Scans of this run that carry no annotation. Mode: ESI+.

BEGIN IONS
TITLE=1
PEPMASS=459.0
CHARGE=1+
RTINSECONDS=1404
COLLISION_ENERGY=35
449.4 4
442.1 31
441.4 19
440.7 10
383.0 100
365.0 6
352.1 11
350.1 4
339.0 44
331.0 9
250.1 5
END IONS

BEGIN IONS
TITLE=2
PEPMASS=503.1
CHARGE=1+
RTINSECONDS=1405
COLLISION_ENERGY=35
501.0 4
494.2 9
493.3 4
486.0 10
485.1 26
484.3 9
483.1 93
467.5 3
466.7 8
465.2 3
455.3 4
445.2 10
444.1 6
443.1 19
427.0 8
415.1 29
407.0 3
389.2 4
341.1 10
299.0 7
298.1 5
281.1 100
276.2 4
258.3 3
244.0 3
221.1 5
END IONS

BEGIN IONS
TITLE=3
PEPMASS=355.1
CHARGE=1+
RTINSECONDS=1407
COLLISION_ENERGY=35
339.1 4
337.1 6
284.9 16
267.0 100
END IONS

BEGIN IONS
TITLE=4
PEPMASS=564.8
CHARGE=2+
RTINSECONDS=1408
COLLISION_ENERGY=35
936.5 5
885.8 9
883.5 4
865.4 18
814.6 24
757.5 10
629.5 6
628.4 98
616.4 12
599.2 5
598.2 21
581.2 6
555.8 14
554.8 10
548.3 5
547.2 46
546.4 15
545.4 4
538.2 6
529.1 4
519.0 4
514.4 5
513.5 100
501.1 6
483.4 27
482.7 5
476.0 6
467.1 4
466.1 7
465.2 5
443.4 14
373.3 4
354.1 14
297.1 8
258.1 7
246.2 19
END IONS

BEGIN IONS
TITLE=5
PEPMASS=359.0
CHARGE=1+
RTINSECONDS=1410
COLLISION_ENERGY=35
358.8 6
349.7 6
342.2 12
341.1 100
340.5 27
331.2 5
327.2 10
324.3 5
323.2 4
314.2 3
288.1 5
287.1 4
271.1 9
270.0 24
269.1 14
268.1 7
254.1 5
187.0 13
175.2 10
END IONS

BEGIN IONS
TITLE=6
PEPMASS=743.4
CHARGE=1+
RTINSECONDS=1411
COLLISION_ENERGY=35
726.6 17
725.6 100
724.9 19
713.6 12
708.6 5
707.6 8
699.6 56
697.3 3
681.5 6
664.5 7
654.5 4
571.5 6
472.3 10
454.2 14
436.2 15
409.3 4
385.3 6
368.3 3
355.2 5
341.2 5
337.1 17
320.2 21
272.1 17
255.2 29
254.1 6
252.1 3
END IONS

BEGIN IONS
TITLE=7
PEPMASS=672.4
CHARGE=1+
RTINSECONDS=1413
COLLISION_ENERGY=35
655.5 16
654.5 35
653.5 3
642.5 7
637.5 6
636.7 3
628.5 100
619.5 3
611.4 3
610.5 6
593.5 6
472.4 6
454.3 3
385.3 5
383.3 4
368.4 4
288.2 4
272.2 12
270.2 7
255.2 38
254.4 3
212.2 4
END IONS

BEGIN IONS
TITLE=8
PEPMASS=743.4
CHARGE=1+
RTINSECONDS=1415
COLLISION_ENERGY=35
726.6 14
725.6 100
713.6 9
708.5 5
707.5 5
699.5 53
681.6 6
664.6 8
654.6 4
571.5 6
472.3 9
454.3 13
436.2 16
409.3 3
385.4 7
368.3 5
355.1 5
341.2 4
337.1 14
326.3 3
320.1 19
272.2 15
255.2 24
254.1 4
END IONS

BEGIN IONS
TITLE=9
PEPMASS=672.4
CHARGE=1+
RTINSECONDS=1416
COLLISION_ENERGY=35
655.5 16
654.6 32
653.8 4
642.5 6
637.5 8
628.5 100
619.5 3
611.5 3
610.5 4
593.4 6
472.4 5
455.4 3
385.3 5
383.3 4
368.3 4
288.3 3
272.1 13
270.2 7
255.2 35
254.3 3
212.2 5
END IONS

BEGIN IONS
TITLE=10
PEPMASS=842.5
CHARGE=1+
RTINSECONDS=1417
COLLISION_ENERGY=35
825.6 17
824.6 100
812.7 17
807.6 5
806.6 5
800.6 5
798.6 68
780.5 9
672.5 5
654.5 6
571.4 13
553.3 23
535.2 27
525.2 4
508.3 5
507.4 5
482.2 5
472.3 11
454.3 20
440.3 4
436.2 44
422.3 6
421.5 4
419.1 4
385.4 7
383.1 4
368.3 7
353.1 8
351.2 4
323.3 4
320.1 6
306.2 5
282.2 4
272.1 15
255.2 12
254.1 6
END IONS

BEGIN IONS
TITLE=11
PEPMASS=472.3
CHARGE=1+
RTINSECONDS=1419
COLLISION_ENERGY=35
455.3 8
454.4 15
442.5 17
437.4 3
436.3 5
280.2 6
272.2 41
255.2 100
254.3 13
212.1 13
175.1 19
158.1 9
140.0 8
END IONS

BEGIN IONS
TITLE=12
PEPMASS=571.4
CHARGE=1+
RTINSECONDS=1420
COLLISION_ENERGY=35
554.4 31
553.4 100
541.4 20
537.5 3
536.4 5
535.3 7
472.3 5
454.4 7
385.3 10
368.3 19
354.3 13
351.3 4
272.2 27
255.1 89
212.1 14
175.1 6
END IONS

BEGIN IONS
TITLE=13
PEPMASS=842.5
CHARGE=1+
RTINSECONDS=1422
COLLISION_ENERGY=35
825.7 17
824.7 100
812.8 14
807.6 5
806.5 6
800.6 4
798.5 74
780.5 11
672.6 6
654.6 4
571.4 13
553.4 22
535.3 24
525.4 4
508.5 4
507.5 5
482.3 5
472.3 11
454.3 19
440.4 4
436.2 43
422.2 6
419.2 4
385.3 6
368.4 5
365.1 4
353.0 8
337.2 4
323.2 4
320.1 5
306.1 5
282.0 7
272.2 14
265.1 4
255.1 13
254.1 6
END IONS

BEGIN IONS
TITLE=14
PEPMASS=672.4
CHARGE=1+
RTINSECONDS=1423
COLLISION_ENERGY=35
655.5 16
654.5 32
642.5 7
637.5 7
628.5 100
619.5 3
610.4 5
593.5 6
472.4 6
454.4 4
385.4 6
383.2 5
368.3 5
288.3 4
272.2 13
270.1 7
255.1 40
212.1 5
END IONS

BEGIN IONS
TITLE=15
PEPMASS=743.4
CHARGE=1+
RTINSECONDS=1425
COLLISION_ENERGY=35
726.6 12
725.5 100
713.6 8
708.5 4
707.6 5
699.5 45
698.9 4
681.6 6
664.6 6
571.4 5
472.3 8
454.3 12
436.2 19
426.3 3
409.3 3
385.3 5
368.3 4
355.1 5
341.1 4
337.1 14
320.1 20
272.2 12
255.2 21
254.3 6
END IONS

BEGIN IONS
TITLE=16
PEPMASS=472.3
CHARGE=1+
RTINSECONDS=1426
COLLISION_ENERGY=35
455.3 8
454.3 17
442.3 21
437.3 3
436.3 5
280.2 6
272.2 41
255.2 100
254.3 12
212.2 13
175.2 21
158.0 11
140.0 8
END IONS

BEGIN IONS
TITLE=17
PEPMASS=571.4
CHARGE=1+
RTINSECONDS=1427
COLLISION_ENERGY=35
562.1 4
554.5 31
553.4 100
541.5 19
536.4 4
535.4 6
472.4 5
454.4 7
385.4 8
368.3 19
354.2 10
351.4 5
272.2 25
255.1 82
212.1 16
175.1 5
END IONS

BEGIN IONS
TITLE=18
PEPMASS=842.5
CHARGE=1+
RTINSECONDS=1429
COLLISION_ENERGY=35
825.7 17
824.7 100
824.0 17
812.6 19
807.6 8
806.5 7
800.7 5
798.6 84
780.7 8
672.5 6
654.5 6
571.5 16
553.4 26
535.3 32
525.4 5
508.3 6
507.4 5
482.2 8
472.3 14
464.2 5
454.3 21
440.3 5
436.2 53
422.4 6
385.3 7
368.3 5
365.0 4
354.3 4
353.1 10
351.3 4
320.2 6
306.2 5
282.3 6
272.2 18
255.1 18
254.1 7
END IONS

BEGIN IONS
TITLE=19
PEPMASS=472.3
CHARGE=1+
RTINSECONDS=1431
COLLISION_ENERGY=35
455.4 8
454.2 18
442.3 18
437.3 3
436.2 3
280.3 6
272.2 38
255.1 100
212.1 13
175.1 16
158.2 8
140.1 6
END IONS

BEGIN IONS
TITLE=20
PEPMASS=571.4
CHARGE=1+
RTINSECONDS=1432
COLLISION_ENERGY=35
561.6 3
554.5 29
553.4 100
541.4 20
537.5 3
536.4 4
535.3 9
519.3 3
472.5 4
454.3 9
385.4 10
368.3 19
354.3 11
351.4 5
272.2 25
271.4 4
255.1 89
212.1 16
175.1 8
END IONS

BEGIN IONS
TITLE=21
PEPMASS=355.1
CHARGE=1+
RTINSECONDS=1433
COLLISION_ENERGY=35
339.2 4
337.2 5
285.0 16
267.0 100
END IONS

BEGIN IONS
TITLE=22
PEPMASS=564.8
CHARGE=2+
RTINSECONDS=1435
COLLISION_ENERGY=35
885.6 14
865.4 14
814.5 25
764.4 12
757.5 11
696.6 10
629.5 7
628.5 91
616.4 12
609.5 8
599.3 5
598.2 20
581.3 5
580.3 7
555.7 13
554.6 13
548.1 4
547.1 58
546.3 17
537.9 8
534.1 5
514.4 4
513.4 100
484.3 8
483.2 23
476.1 6
466.2 8
450.1 4
446.3 7
443.1 14
415.3 7
354.1 12
347.4 14
297.1 12
258.2 7
246.2 15
END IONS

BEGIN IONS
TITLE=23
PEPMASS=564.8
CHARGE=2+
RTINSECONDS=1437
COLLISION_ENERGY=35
885.6 12
865.3 15
814.5 31
764.0 11
757.6 11
752.1 5
696.6 8
647.2 6
629.5 5
628.5 89
616.3 14
609.5 12
598.3 20
556.5 7
555.8 21
554.8 9
547.1 58
546.1 16
538.1 8
537.3 5
529.2 5
514.5 5
513.4 100
501.2 7
483.2 19
466.2 11
450.1 5
446.4 6
443.3 9
415.2 8
373.0 6
354.1 10
347.4 12
297.2 10
258.1 6
246.2 21
END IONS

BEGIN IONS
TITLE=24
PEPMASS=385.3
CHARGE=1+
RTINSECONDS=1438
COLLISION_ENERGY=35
385.0 7
376.5 5
375.6 4
368.2 23
367.2 63
366.2 4
357.2 5
356.1 3
351.2 5
350.2 8
349.3 100
340.9 10
339.3 3
332.3 15
323.3 11
298.2 7
282.3 4
272.2 4
271.2 5
175.2 97
158.1 8
157.1 5
130.1 3
END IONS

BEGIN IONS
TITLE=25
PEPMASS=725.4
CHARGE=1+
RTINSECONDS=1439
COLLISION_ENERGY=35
715.8 18
714.1 7
711.2 7
709.3 10
708.4 40
707.5 100
706.3 13
705.1 7
703.6 19
702.7 10
695.6 10
693.9 8
691.4 8
690.4 6
689.5 8
681.5 21
679.1 11
672.9 7
664.6 64
611.1 28
610.5 7
597.3 15
513.3 7
454.4 39
436.2 14
426.3 11
420.2 6
408.3 6
385.3 7
341.3 6
326.2 8
323.2 6
320.2 11
272.2 14
255.2 32
254.0 6
END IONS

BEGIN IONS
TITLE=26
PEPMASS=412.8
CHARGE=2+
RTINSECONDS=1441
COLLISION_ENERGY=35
472.4 25
404.0 5
403.0 11
396.7 15
395.2 11
394.1 12
391.4 28
363.4 19
353.1 9
327.8 100
326.9 9
325.3 7
306.2 9
272.2 5
END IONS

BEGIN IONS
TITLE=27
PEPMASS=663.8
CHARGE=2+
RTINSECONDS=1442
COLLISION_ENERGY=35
1100.6 58
937.6 29
903.0 12
880.6 11
823.6 13
791.2 10
788.8 9
701.0 21
690.6 9
679.6 9
654.5 24
653.6 22
647.2 21
646.3 72
645.4 100
643.1 10
641.8 35
640.9 15
637.3 26
633.5 18
628.1 15
626.9 11
619.1 9
607.5 13
600.4 10
567.3 12
563.2 11
550.8 74
549.1 12
536.4 13
535.3 23
513.3 17
474.3 10
453.3 10
451.4 12
420.3 11
END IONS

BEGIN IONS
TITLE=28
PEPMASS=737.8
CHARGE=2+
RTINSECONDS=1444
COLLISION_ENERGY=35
1271.6 19
1253.5 5
1157.7 19
971.5 19
960.5 11
953.6 4
883.4 50
865.4 27
856.5 8
853.0 7
852.2 55
847.4 4
801.6 3
795.5 4
777.8 5
755.6 17
728.1 4
723.5 6
720.4 40
719.4 14
716.1 6
705.8 6
702.5 6
701.0 4
697.2 4
683.2 4
682.0 100
678.4 4
652.9 37
644.0 11
619.3 4
592.4 91
575.5 4
574.4 4
513.5 3
504.4 5
END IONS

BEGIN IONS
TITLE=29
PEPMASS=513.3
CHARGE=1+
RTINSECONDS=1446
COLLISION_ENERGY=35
504.5 12
503.7 20
498.1 8
497.1 8
496.4 97
495.5 100
494.6 19
490.1 4
489.0 5
479.3 20
478.1 5
477.0 6
475.1 6
468.3 7
467.1 5
461.2 4
453.3 37
451.4 9
435.4 5
419.2 5
416.4 10
381.3 10
366.1 7
359.3 8
356.2 16
339.2 43
338.2 5
326.3 7
311.3 39
268.1 34
255.2 8
246.2 8
240.1 5
186.0 5
175.1 36
155.0 11
END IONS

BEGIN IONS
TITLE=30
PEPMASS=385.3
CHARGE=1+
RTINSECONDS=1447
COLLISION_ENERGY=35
385.1 8
376.4 3
375.5 4
368.3 25
367.1 71
357.3 4
351.3 5
350.2 9
349.3 100
342.0 4
341.0 8
332.2 12
325.3 3
323.1 11
313.3 3
298.2 4
272.3 4
271.1 5
264.4 4
254.2 3
175.1 87
158.1 4
157.1 5
130.2 5
END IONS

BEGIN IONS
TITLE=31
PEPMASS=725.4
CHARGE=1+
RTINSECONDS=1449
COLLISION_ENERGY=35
716.7 8
715.8 17
710.3 8
709.5 7
708.7 20
707.6 100
706.5 19
705.0 9
703.6 13
697.8 11
695.5 13
694.4 6
691.4 7
690.5 6
689.0 8
687.9 7
682.4 6
681.5 18
680.5 6
664.5 34
663.8 14
660.5 7
611.0 33
597.5 15
514.2 9
513.3 6
454.4 31
436.2 10
426.2 13
408.3 11
385.4 7
368.3 6
320.1 7
272.2 15
255.2 23
254.1 6
END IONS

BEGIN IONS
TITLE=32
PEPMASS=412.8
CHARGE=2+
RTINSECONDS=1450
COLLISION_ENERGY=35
472.5 26
404.1 12
403.0 11
397.0 14
396.2 3
395.1 13
394.2 9
393.5 3
392.0 4
391.3 23
363.9 3
363.3 16
353.3 8
328.4 8
327.7 100
326.6 7
325.3 8
319.0 3
306.3 7
272.3 5
END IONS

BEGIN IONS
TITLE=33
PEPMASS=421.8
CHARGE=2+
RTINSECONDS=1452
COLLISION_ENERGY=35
672.5 10
571.6 4
472.4 11
412.8 100
404.1 11
403.1 7
385.3 3
327.8 5
272.2 3
210.0 24
END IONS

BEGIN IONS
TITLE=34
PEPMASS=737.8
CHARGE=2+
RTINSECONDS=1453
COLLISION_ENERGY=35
1272.0 5
1271.4 9
1253.7 3
1157.6 16
971.5 13
960.2 6
883.5 34
865.4 18
856.6 5
852.5 30
851.8 21
777.9 4
755.5 10
725.8 4
724.1 5
723.3 3
720.5 23
719.7 11
718.6 7
716.0 4
707.6 4
706.0 4
702.2 5
701.2 4
682.1 100
678.6 7
652.9 24
644.0 6
619.2 3
592.4 58
513.4 4
504.2 3
END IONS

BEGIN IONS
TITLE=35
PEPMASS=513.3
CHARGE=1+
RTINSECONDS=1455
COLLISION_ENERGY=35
504.9 13
504.0 19
503.1 4
502.0 6
498.6 5
497.8 6
496.4 100
495.6 79
494.7 29
490.7 7
479.4 14
478.7 10
477.0 4
469.3 6
468.4 4
467.2 7
461.4 4
453.3 32
451.4 5
435.4 6
416.2 9
398.8 4
381.3 5
366.2 5
359.3 4
357.2 5
356.2 12
339.2 41
338.6 6
326.2 8
311.3 32
268.0 27
255.3 5
229.1 4
175.1 26
155.0 8
END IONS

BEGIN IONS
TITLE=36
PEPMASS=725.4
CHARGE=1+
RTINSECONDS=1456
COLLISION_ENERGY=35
715.9 16
709.7 13
708.3 46
707.4 100
703.0 9
698.1 6
697.4 6
695.4 16
694.2 7
691.3 8
690.4 11
689.5 15
688.7 7
683.7 6
681.5 18
680.7 12
679.5 5
670.0 5
664.6 51
663.9 9
638.7 7
619.4 5
611.1 25
597.6 12
560.5 6
554.4 5
515.5 8
514.3 8
513.2 6
454.5 24
436.3 9
426.2 10
408.4 7
326.2 6
272.3 16
255.3 26
END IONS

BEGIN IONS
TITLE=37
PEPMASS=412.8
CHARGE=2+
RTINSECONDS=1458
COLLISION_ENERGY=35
472.3 24
404.1 5
403.0 9
397.0 12
396.3 7
395.1 10
394.1 15
392.0 4
391.3 21
385.3 4
363.3 15
353.3 7
327.8 100
326.8 8
325.2 9
306.3 7
272.2 5
END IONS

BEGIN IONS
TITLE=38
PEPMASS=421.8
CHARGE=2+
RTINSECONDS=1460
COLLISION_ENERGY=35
672.6 9
571.4 4
472.5 11
412.8 100
404.1 11
403.1 7
327.7 5
272.3 3
210.0 22
END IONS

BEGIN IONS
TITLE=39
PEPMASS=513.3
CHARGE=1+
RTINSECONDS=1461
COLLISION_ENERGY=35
504.7 20
503.9 13
498.3 7
496.4 100
495.4 66
494.6 19
490.9 6
489.5 4
484.4 4
483.3 5
482.5 4
479.3 19
478.4 9
477.2 5
469.6 4
467.4 8
461.1 7
453.3 36
451.3 10
416.3 10
399.2 9
381.4 5
359.4 5
357.3 4
356.2 17
339.3 37
338.6 13
326.3 9
311.2 41
268.2 38
255.1 9
240.0 4
226.1 4
175.2 31
157.2 4
155.0 9
END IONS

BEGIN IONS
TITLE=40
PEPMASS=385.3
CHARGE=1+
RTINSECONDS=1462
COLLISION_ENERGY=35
375.8 5
368.3 23
367.1 58
357.3 3
351.3 3
350.2 6
349.2 100
341.2 6
340.3 3
339.2 3
332.2 17
323.3 10
298.1 7
271.2 4
264.3 3
255.3 4
175.2 88
158.1 5
157.0 4
END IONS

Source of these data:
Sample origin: Homo sapiens
Mass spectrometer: Thermo LTQ XL
Study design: In-gel proteomic characterization of pooled exercise-induced sweat to deepen coverage of the sweat protein content. Pooled sweat was separated on two SDS-PAGE gels with different loading (peptide-based vs protein-based), and gel slices were analysed.
Sample: fraction: gel slice H; treatment: exercise on treadmill; material: sweat; method: gel loaded with 2ug_Protein
Title: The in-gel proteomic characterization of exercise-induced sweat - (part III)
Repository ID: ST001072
